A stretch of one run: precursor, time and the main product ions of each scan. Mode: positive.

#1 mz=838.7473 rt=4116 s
Peak m/z	int
339.9886	130
445.4875	135
446.5167	483
463.4845	244
464.4943	871
563.5939	999
565.4785	105
761.5583	91
778.6547	83
779.6646	310
791.6162	112
795.7181	91
820.9172	157
821.6983	336

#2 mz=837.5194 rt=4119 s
Peak m/z	int
339.9928	139
445.4816	593
463.4708	999
777.6874	23
778.6907	101
818.8211	32
820.3109	126

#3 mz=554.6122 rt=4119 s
Peak m/z	int
296.5238	255
297.5362	313
535.8794	999

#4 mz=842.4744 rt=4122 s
Peak m/z	int
287.2107	61
313.2422	106
392.3114	103
451.4680	48
495.4881	471
521.5107	590
543.5156	63
569.5177	228
571.5115	60
597.5593	350
625.5850	290
807.7202	57
825.0545	113
825.7540	999

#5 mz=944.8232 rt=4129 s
Peak m/z	int
565.5866	291
597.6021	471
599.5939	491
623.5582	390
625.6462	206
673.6942	136
699.6281	146
884.9585	107
885.7343	234
886.7079	118
893.9414	213
909.9484	320
926.9202	369
927.8311	999

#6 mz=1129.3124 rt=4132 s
Peak m/z	int
149.0450	687
221.0845	999
225.0431	590
239.0953	316
281.0513	791
285.0098	363
299.0618	478
341.0176	673
355.0699	872
356.0710	374
357.0679	292
359.0289	467
552.6091	478
578.6234	469

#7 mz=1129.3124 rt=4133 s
Peak m/z	int
149.0449	676
207.0323	221
221.0844	999
225.0429	543
239.0950	265
266.9991	242
281.0512	798
285.0098	357
299.0616	506
341.0176	731
342.0184	286
355.0698	789
356.0705	398
359.0286	487

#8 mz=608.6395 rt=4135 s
Peak m/z	int
284.3253	481
285.2969	469
286.3409	69
300.3387	252
312.3627	38
313.3397	43
341.4163	682
342.3673	138
370.4318	116
551.5094	46
552.4232	242
590.1338	76
590.8503	438
591.7253	999

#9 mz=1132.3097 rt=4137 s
Peak m/z	int
149.0450	800
221.0845	999
225.0429	544
281.0512	690
283.0495	344
285.0099	398
299.0621	386
341.0180	580
343.0153	445
355.0700	664
356.0701	410
357.0685	506
359.0299	340
566.6228	752

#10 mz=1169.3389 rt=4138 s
Peak m/z	int
546.5200	284
560.5165	421
561.4102	497
610.5146	462
926.0749	221
938.1653	257
1038.4625	234
1085.8103	238
1108.3140	365
1110.1711	699
1134.6890	272
1135.3389	293
1152.3578	999
1153.1256	522

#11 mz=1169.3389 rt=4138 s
Peak m/z	int
532.3749	160
557.5181	125
560.4055	833
561.5107	427
586.8340	228
608.5184	180
881.1490	135
1067.0200	161
1095.1138	116
1109.2438	472
1133.1357	224
1151.0677	999
1152.0750	749
1152.9667	166

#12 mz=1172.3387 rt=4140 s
Peak m/z	int
546.3943	387
552.9285	295
566.8829	418
590.6301	409
594.7258	241
606.8179	997
620.7781	281
1112.1458	781
1114.0946	197
1115.0857	213
1128.9031	202
1154.1187	690
1155.0648	999
1156.0562	182

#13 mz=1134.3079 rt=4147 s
Peak m/z	int
149.0444	203
221.0836	220
225.0430	112
266.9969	126
281.0526	131
301.0577	108
552.6080	179
553.6108	254
554.6122	149
566.6223	472
567.6264	999
568.6300	458
581.6442	274
582.6584	109

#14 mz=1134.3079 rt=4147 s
Peak m/z	int
355.1190	159
357.0814	266
430.0794	173
431.1088	273
432.1182	185
553.6963	207
566.7203	414
567.7164	999
568.6870	398
580.7290	159
581.7626	220
582.7526	160
1116.1044	253
1117.1852	174

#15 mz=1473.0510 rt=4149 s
Peak m/z	int
575.6530	128
576.6198	120
853.5255	517
854.4832	403
871.4154	886
872.4938	653
878.6005	264
879.4955	226
880.5248	582
897.4685	999
898.6113	743
900.6108	223
1193.0569	156
1455.1633	281

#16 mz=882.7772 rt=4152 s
Peak m/z	int
183.9731	148
535.5002	218
549.5251	39
553.4818	294
561.5286	77
581.5029	272
597.5321	99
607.6209	999
609.5134	108
611.4760	61
623.5310	57
637.5377	116
865.0452	117
865.7669	590

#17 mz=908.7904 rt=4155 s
Peak m/z	int
553.5513	56
561.6141	41
579.5690	377
581.6074	44
607.6251	56
609.5937	120
623.5814	26
633.6907	999
635.6558	28
637.5760	30
849.7873	21
890.1200	23
891.6904	266

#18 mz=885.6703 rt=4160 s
Peak m/z	int
184.0736	44
272.1024	7
885.6743	999

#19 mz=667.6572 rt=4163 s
Peak m/z	int
311.3254	75
313.2721	180
327.3474	37
384.4388	41
475.4319	45
585.6761	57
607.5284	46
608.7665	50
609.7991	40
610.5562	35
611.5751	81
649.6580	999
650.6063	97
667.6669	903

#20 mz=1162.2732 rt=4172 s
Peak m/z	int
563.6329	24
580.6392	444
581.6429	999
582.6458	662
583.6483	112

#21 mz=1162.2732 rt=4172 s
Peak m/z	int
581.0156	602
581.7693	999
582.5291	618
583.5126	33

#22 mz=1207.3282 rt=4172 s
Peak m/z	int
149.0451	774
221.0842	999
223.0802	335
225.0429	671
281.0520	722
282.0512	568
283.0501	489
299.0607	578
301.0568	364
341.0177	554
343.0169	381
355.0701	479
357.0682	466
361.0275	366

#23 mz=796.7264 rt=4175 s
Peak m/z	int
495.5967	261
497.5750	406
521.6016	194
522.6265	539
523.5897	543
524.5895	404
525.6092	319
549.6603	327
550.6230	999
551.5930	865
578.6503	215
579.6378	245
778.8684	78
779.8499	206

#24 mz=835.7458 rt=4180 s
Peak m/z	int
313.2854	81
523.6070	123
536.6141	81
551.6276	118
562.6101	149
563.6320	102
564.6646	80
569.6587	76
642.7031	89
711.7911	119
776.6822	417
779.7604	999
817.9210	198
818.8885	195

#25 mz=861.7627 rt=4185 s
Peak m/z	int
109.1011	43
135.1160	33
184.0732	999
185.0766	150
224.0700	30
297.0995	30
313.2510	105
343.1308	34
351.1671	35
500.9951	32
539.8595	31
557.3914	31
563.4968	39
564.5024	42

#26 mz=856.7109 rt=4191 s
Peak m/z	int
184.0103	999
555.6277	27
573.5611	75
574.5610	58
575.6086	22
583.6480	47
592.5013	27
601.6023	83
602.6820	67
796.7863	25
797.7364	30
798.7880	22
837.9153	59
838.8757	98

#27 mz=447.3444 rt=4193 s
Peak m/z	int
83.0795	24
85.0574	250
99.0261	202
141.0388	779
148.9391	70
166.9601	23
287.8846	29
289.1035	999
307.1584	345
429.3780	51
431.1336	24

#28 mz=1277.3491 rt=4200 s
Peak m/z	int
147.0661	307
149.0449	811
221.0845	999
225.0432	784
239.0950	328
266.9982	393
281.0517	997
285.0100	368
299.0617	713
341.0178	740
342.0182	322
355.0702	764
356.0703	299
359.0287	519

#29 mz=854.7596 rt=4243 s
Peak m/z	int
509.5744	357
510.5953	525
571.5905	246
572.5746	596
573.5663	503
574.6183	273
575.5935	134
597.5947	350
598.6097	999
599.5789	844
600.5901	440
601.6134	344
837.8749	225
838.8713	301

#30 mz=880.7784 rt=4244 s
Peak m/z	int
535.6592	226
536.6338	389
551.6453	128
597.6212	456
598.6442	999
599.6540	546
600.6563	498
601.7029	184
623.6677	223
624.6360	710
625.6429	436
626.6851	264
822.7911	124
864.9042	315

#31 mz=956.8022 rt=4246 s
Peak m/z	int
599.5922	61
609.6041	320
611.6212	999
625.6011	176
626.5894	116
671.6506	82
673.6306	375
674.6168	193
675.6244	76
697.6626	96
699.5961	429
938.1321	64
939.2104	129
939.8970	672

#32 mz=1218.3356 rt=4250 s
Peak m/z	int
296.3317	31
297.3349	23
352.3941	29
353.3976	27
591.6635	26
608.6718	457
609.6742	999
610.6772	668
611.6807	143

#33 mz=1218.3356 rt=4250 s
Peak m/z	int
592.9124	26
609.1217	390
610.0408	999

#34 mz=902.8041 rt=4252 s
Peak m/z	int
577.5952	151
578.5721	231
579.5605	182
601.6008	169
602.6013	395
603.5897	469
604.5948	146
605.5990	142
627.6198	55
628.6082	197
629.6038	273
867.8286	160
885.0623	189
885.8481	999

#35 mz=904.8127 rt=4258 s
Peak m/z	int
573.5469	220
579.5590	121
599.5486	268
603.6019	149
604.5624	177
605.5873	179
621.4927	144
623.5549	378
629.6271	118
630.6116	216
631.6097	151
649.5714	775
887.0276	117
887.8239	999

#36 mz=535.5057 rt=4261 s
Peak m/z	int
121.0073	203
123.0468	255
135.0380	254
137.0521	164
149.0722	200
163.0305	179
225.1447	276
237.2495	238
263.3091	249
281.2469	515
289.2972	536
295.3168	215
307.2989	999
517.5764	403

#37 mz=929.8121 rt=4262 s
Peak m/z	int
578.6605	163
579.6320	300
580.6460	141
601.6583	236
628.6917	140
629.6891	216
630.6960	164
645.6091	310
654.7122	118
655.7070	198
656.6948	139
673.6489	224
911.8948	372
912.9272	999

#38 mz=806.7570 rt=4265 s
Peak m/z	int
109.1008	31
184.0732	999
185.0766	93
186.0773	44
217.1234	45
239.2372	37
240.2391	22
267.2684	280
268.2712	146
535.4693	46

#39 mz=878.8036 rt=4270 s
Peak m/z	int
550.6651	26
551.7187	22
576.7573	21
577.7162	312
578.6891	976
579.6432	999
603.7114	98
604.6948	366
605.6573	448
606.7260	20
860.9471	23
861.9191	263

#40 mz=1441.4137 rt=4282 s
Peak m/z	int
608.7895	136
832.9955	678
833.9016	999
834.8141	148
861.5886	123
1154.5348	106
1230.6270	161
1345.3789	103
1381.4103	122
1382.7418	235
1405.5596	97
1422.7440	230
1423.4739	545
1424.3800	408

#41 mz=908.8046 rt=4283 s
Peak m/z	int
95.0852	41
121.1014	50
135.1167	47
184.0732	229
265.2528	156
603.5352	814
604.5385	661
605.5505	59
623.5055	70
624.5071	46
625.5167	999
626.5195	781
651.5338	43
652.5335	40

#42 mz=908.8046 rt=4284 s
Peak m/z	int
311.2197	43
563.6127	999
603.6003	28
609.5893	119
623.5811	33
625.6072	364
626.5911	184
627.6155	36
635.6064	38
649.5985	46
651.5919	159
891.8364	435
908.7990	657

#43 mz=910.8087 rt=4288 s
Peak m/z	int
175.1171	60
184.0732	999
198.9985	65
314.2610	85
417.9934	67
564.4252	63
604.5685	64
606.5499	138
626.5188	113
627.5252	94
707.6385	68
738.2509	61
874.9604	81

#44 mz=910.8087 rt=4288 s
Peak m/z	int
563.6562	341
564.6370	999
565.6315	888
610.5828	134
611.7022	119
625.6368	124
626.5878	244
627.6251	210
628.6990	68
651.6769	88
652.6438	196
653.6247	327
892.9244	136
893.8952	917

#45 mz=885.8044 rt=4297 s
Peak m/z	int
537.6293	279
538.5984	411
564.6218	42
579.6284	63
601.6072	144
603.6230	61
611.6483	94
612.6404	210
625.6241	39
626.6109	89
628.6462	45
629.6462	103
868.0468	187
868.8782	999

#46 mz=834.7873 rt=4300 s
Peak m/z	int
125.0001	27
184.0733	999
185.0769	183
186.0774	57

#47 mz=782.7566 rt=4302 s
Peak m/z	int
125.0000	22
146.9818	115
175.1130	21
184.0733	999
509.4555	39
577.5182	75
599.4996	104
723.4936	29

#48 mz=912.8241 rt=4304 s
Peak m/z	int
315.2839	77
563.6337	112
564.6519	315
565.6372	251
579.6470	115
580.6389	72
612.6367	120
613.6517	128
627.6562	108
628.6534	84
655.6768	89
656.6583	63
894.9457	147
895.9130	999

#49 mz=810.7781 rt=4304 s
Peak m/z	int
95.0855	49
109.1012	44
112.0089	32
146.9819	30
184.0732	999
205.7970	32
251.7787	31
320.9377	30
377.9403	31
426.2847	31
537.4853	140
551.5034	76
560.4360	39
780.0868	31

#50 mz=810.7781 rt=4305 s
Peak m/z	int
510.6973	188
511.6086	170
523.5568	106
535.6079	212
536.6180	571
537.6105	999
538.6510	232
539.6061	231
551.6243	209
563.6710	108
564.6637	374
565.6599	629
792.9191	224
793.8453	659

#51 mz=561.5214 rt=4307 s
Peak m/z	int
120.9740	115
123.0173	96
134.9757	219
137.0765	119
149.0300	153
163.1394	135
177.1672	117
191.1271	95
205.1350	111
219.1221	120
289.2514	558
295.2240	105
307.2764	999
543.6184	315

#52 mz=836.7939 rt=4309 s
Peak m/z	int
184.0732	999
187.2087	56
370.1954	56
457.4462	54
513.9525	54
537.4869	358
549.4875	129
551.4994	171
563.5026	744
565.5179	129
577.5175	194
591.5318	121
691.4022	58
836.8013	184

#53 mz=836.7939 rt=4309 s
Peak m/z	int
535.5637	88
536.6231	90
537.5754	591
539.6345	85
549.6222	215
551.5739	369
562.6457	196
563.5931	999
564.6324	201
565.6049	414
577.5746	338
591.6730	214
818.9437	182
819.8862	365

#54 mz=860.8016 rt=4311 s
Peak m/z	int
124.9998	31
184.0734	999
185.0772	187
186.0781	59
267.2680	78
323.3297	31

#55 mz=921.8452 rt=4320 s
Peak m/z	int
577.7103	249
578.6997	140
579.6248	171
593.6921	168
605.6754	236
621.6973	216
622.7005	126
637.7118	119
639.6042	136
861.9079	143
863.7729	209
865.8412	999
903.1562	118
903.9811	397

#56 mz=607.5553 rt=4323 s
Peak m/z	int
247.2533	213
248.2504	196
265.2348	999
266.2396	909
267.2397	508
268.2569	324
293.2904	148
294.2922	177
321.2891	168
322.2923	206
342.3414	191
356.4221	156
532.5948	212
590.7672	287

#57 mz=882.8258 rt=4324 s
Peak m/z	int
552.6154	209
578.6228	245
579.6512	619
580.6319	945
581.6403	999
582.6236	653
583.6177	360
599.5997	553
601.5890	355
607.6628	429
608.6537	648
609.6600	457
627.6298	486
865.9813	162

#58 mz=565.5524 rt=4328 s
Peak m/z	int
141.1451	252
155.0811	310
169.0468	343
183.1665	283
225.2005	378
239.2040	332
253.2403	317
281.1826	999
291.3028	307
297.3347	335
308.3101	236
309.3138	763
325.3586	289
547.5604	377

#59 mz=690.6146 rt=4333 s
Peak m/z	int
115.9735	135
116.9476	103
136.9327	104
184.0732	999
230.2589	101
238.9851	129
258.0797	97
328.1725	116
345.7980	106
384.8125	114
416.2841	100
492.3762	91
615.3315	124
648.2726	107

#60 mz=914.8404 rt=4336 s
Peak m/z	int
563.6442	52
564.6821	105
565.7021	200
566.7058	209
567.6842	183
612.6863	56
613.6698	65
615.6863	55
629.6517	67
630.6824	75
640.7211	54
641.7334	67
897.1373	175
897.9614	999

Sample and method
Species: Homo sapiens
Mass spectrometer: LTQ Orbitrap Velos
Study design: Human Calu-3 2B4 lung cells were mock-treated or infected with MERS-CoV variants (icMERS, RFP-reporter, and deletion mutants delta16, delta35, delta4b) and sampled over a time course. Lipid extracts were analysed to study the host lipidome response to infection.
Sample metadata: treatment: icMERS-CoV infection; material: Calu-3 2B4 cells; time: 0 hours; method: lipidomics, positive mode
Project: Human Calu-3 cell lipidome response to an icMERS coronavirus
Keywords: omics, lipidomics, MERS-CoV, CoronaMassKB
